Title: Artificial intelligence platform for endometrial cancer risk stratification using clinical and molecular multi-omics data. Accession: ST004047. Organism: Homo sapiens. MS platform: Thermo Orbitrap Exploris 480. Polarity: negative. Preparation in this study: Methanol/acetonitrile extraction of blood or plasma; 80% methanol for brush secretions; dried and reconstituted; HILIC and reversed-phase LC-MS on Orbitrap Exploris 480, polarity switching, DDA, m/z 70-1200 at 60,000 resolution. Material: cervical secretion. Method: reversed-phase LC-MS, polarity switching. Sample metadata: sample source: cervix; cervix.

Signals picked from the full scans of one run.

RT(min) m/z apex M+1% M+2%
9.44 1012.793 3.3e6 74 -
9.44 1038.809 3.1e6 50 -
9.46 115.921 5.3e7 - -
9.46 161.914 6.2e6 - -
9.46 116.921 5.7e6 12 19
9.46 98.939 5.5e6 - -
9.46 159.894 4.0e6 - -
9.47 281.248 7.8e8 20 2
9.47 116.928 2.9e7 - -
9.47 248.080 7.9e6 - -
9.47 99.926 7.0e6 10 -
9.47 253.217 6.3e6 19 -
9.47 102.932 3.3e6 - -
9.48 299.259 9.4e6 22 -
9.48 391.225 6.8e6 26 -
9.48 117.929 3.4e6 - -
9.49 315.280 1.8e7 24 -
9.49 342.291 4.3e6 23 -
9.49 435.252 3.2e6 - -
9.50 307.264 2.6e7 19 -
9.50 353.215 7.1e6 24 -
9.50 162.893 5.9e6 - -
9.50 116.921 5.8e6 - -
9.50 160.893 3.9e6 - -
9.50 96.960 3.8e6 - -
9.51 83.025 2.1e7 - -
9.53 399.268 4.3e6 18 -
9.53 417.241 3.9e6 22 -
9.54 321.210 3.9e7 17 4
9.55 349.251 6.4e6 21 -
9.55 464.278 4.5e6 22 -
9.56 593.478 7.5e6 44 -
9.56 98.939 5.1e6 - -
9.58 489.277 3.6e6 - -
9.59 829.571 4.0e6 48 -
9.62 269.248 1.8e8 18 2
9.62 116.928 2.7e7 - -
9.62 297.243 2.5e7 18 2
9.62 83.025 2.0e7 - -
9.62 309.243 1.9e7 20 2
